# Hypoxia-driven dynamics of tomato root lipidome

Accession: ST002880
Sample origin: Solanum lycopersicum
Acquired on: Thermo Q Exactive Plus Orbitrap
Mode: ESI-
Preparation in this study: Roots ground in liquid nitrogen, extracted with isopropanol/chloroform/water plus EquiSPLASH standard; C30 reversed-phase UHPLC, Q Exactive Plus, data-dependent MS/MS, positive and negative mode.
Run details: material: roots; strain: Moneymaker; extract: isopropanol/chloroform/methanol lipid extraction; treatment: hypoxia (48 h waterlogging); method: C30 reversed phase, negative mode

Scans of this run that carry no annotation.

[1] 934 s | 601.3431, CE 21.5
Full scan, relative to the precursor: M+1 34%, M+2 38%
565.3669 (100%)
70.6723 (7%)
70.6765 (6%)
62.8198 (5%)
537.3348 (3%)
62.8169 (3%)
331.6153 (2%)
138.5093 (2%)
92.8046 (2%)

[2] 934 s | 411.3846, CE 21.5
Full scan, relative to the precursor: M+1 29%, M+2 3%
411.3845 (100%)
411.4973 (1%)

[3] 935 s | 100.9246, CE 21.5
100.9246 (100%)
83.9293 (2%)
84.0633 (2%)

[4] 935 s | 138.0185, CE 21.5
138.0184 (100%)
70.6045 (19%)
108.0202 (8%)
111.0074 (4%)
102.6455 (4%)
83.7656 (3%)
67.4231 (3%)
57.4560 (3%)
55.1557 (3%)
61.4072 (3%)
57.6281 (3%)
109.5992 (3%)
105.5999 (3%)
106.3230 (3%)

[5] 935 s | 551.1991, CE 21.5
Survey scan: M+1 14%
112.9843 (100%)
68.9942 (11%)
260.7939 (3%)
294.2354 (3%)
394.3151 (3%)
101.0175 (2%)

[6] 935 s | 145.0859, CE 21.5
115.9194 (100%)
100.9322 (42%)
116.9194 (10%)
145.0858 (7%)
101.0593 (6%)
83.0489 (6%)
99.9244 (5%)
101.9323 (4%)
116.9272 (3%)
99.0801 (3%)

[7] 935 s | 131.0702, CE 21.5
113.9250 (100%)
87.0438 (65%)
85.0645 (43%)
131.0700 (42%)
99.9243 (33%)

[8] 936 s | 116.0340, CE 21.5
99.9244 (100%)
71.0627 (11%)
73.0280 (4%)
100.9244 (4%)

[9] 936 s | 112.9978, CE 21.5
68.9943 (100%)

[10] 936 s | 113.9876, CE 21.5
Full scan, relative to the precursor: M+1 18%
69.9976 (100%)
68.9943 (99%)
113.9875 (16%)
97.9298 (10%)
70.0281 (3%)
59.0486 (3%)
57.0332 (3%)
83.9034 (2%)

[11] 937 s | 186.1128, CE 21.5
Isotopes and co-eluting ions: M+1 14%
186.1126 (100%)
125.0959 (60%)
158.8927 (15%)
142.8969 (7%)
53.0416 (3%)

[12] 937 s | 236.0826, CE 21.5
178.0401 (100%)
176.0242 (70%)
174.0090 (32%)
236.0830 (19%)
91.9301 (19%)
103.9187 (17%)
78.1136 (10%)
146.9361 (8%)

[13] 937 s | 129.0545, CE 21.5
85.0279 (100%)
99.9244 (58%)
84.9836 (34%)
101.0228 (31%)
129.0545 (30%)

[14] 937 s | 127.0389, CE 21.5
70.8692 (100%)
83.0486 (52%)
101.5159 (16%)
62.2580 (16%)
55.5726 (15%)

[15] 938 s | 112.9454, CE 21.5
68.9943 (100%)

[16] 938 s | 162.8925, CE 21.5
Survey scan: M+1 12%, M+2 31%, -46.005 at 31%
162.8927 (100%)
118.9915 (10%)
119.0492 (8%)
118.9233 (5%)
84.8981 (3%)
107.8530 (3%)

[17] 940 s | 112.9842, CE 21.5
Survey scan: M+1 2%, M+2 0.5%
68.9943 (100%)
112.9842 (10%)

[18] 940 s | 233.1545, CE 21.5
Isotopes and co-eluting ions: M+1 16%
233.1540 (100%)
188.9418 (2%)
83.0484 (2%)
159.0644 (1%)
88.8936 (1%)
148.9196 (1%)

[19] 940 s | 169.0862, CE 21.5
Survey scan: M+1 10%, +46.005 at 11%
125.0958 (100%)
169.0860 (41%)
125.0598 (7%)
71.0488 (7%)
83.0485 (6%)
97.0647 (5%)

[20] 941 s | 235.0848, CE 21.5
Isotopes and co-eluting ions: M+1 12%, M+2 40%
145.0159 (100%)
90.9320 (57%)
146.9584 (55%)
128.9843 (39%)
106.9272 (36%)
173.0116 (26%)
89.9243 (21%)
103.9188 (21%)
178.0399 (16%)
65.0765 (14%)
115.1478 (14%)

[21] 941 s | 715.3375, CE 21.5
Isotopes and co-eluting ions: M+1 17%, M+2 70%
112.9842 (100%)
68.9942 (13%)
279.2317 (6%)
565.3658 (4%)
652.7909 (4%)
332.1042 (4%)
239.7311 (3%)
255.2316 (3%)
179.8586 (3%)

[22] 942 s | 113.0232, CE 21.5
68.9942 (100%)

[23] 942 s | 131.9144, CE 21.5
115.9194 (100%)
99.9241 (7%)
100.9323 (6%)

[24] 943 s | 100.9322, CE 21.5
100.9322 (100%)
83.9293 (1%)

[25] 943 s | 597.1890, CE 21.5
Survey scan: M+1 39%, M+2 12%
158.9745 (100%)
115.9194 (43%)
100.9320 (19%)
112.9841 (12%)
437.8244 (3%)
52.9947 (2%)

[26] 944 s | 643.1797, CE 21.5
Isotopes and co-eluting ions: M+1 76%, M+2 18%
158.9744 (100%)
115.9195 (53%)
100.9323 (27%)
364.9092 (5%)
356.1893 (5%)
59.9291 (5%)
456.2316 (4%)
628.8325 (4%)
345.9971 (4%)
370.9435 (4%)
203.0760 (4%)
621.0709 (4%)

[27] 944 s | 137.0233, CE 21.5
137.0232 (100%)
93.0332 (97%)
93.0440 (16%)
108.0201 (15%)

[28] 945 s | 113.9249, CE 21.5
113.9249 (100%)
68.9943 (69%)
69.9976 (66%)
97.9299 (9%)
59.0487 (3%)
57.0329 (2%)

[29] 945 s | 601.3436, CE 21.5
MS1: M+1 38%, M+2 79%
565.3665 (100%)
537.3370 (3%)
565.2774 (3%)
519.3237 (2%)

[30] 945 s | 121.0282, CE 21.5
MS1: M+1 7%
121.0282 (100%)
94.0284 (4%)
56.0008 (2%)

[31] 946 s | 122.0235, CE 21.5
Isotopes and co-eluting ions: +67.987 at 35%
69.2507 (100%)
122.0237 (88%)
94.0284 (27%)
69.2549 (20%)
97.2646 (9%)
60.6812 (7%)
104.7966 (6%)
88.1594 (6%)
70.6086 (6%)
89.4789 (6%)
103.1535 (6%)
58.1202 (6%)

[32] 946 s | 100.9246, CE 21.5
100.9246 (100%)
83.9294 (2%)

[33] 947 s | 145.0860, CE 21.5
115.9194 (100%)
100.9322 (57%)
116.9195 (10%)
101.9324 (7%)
83.0488 (5%)
116.9273 (5%)
101.0594 (4%)
99.9244 (4%)
99.0804 (3%)
145.0858 (2%)

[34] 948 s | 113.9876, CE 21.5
68.9943 (100%)
69.9976 (86%)
113.9876 (21%)
97.9300 (18%)
59.0486 (4%)

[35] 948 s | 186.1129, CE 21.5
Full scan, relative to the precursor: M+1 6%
186.1127 (100%)
125.0960 (59%)
158.8921 (23%)
142.8969 (12%)
142.0944 (5%)

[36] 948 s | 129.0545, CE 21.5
99.9243 (100%)
85.0280 (76%)
129.0544 (42%)
84.9372 (35%)
76.9053 (23%)
67.9820 (20%)

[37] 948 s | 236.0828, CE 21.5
69.0305 (100%)
178.0401 (54%)
176.0246 (51%)
91.9298 (14%)
236.0829 (14%)
174.0092 (14%)
103.9191 (9%)
107.9250 (6%)
145.9295 (5%)
203.1607 (4%)
103.9312 (4%)
127.9603 (4%)

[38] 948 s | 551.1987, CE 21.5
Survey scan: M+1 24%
112.9842 (100%)
68.9943 (8%)
93.9503 (4%)
270.1747 (4%)
310.7570 (3%)
105.8784 (3%)

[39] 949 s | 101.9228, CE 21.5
99.9244 (100%)
101.9227 (74%)
65.9160 (3%)

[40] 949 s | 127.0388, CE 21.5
70.6005 (100%)
83.0487 (45%)
127.0388 (36%)
119.3165 (20%)
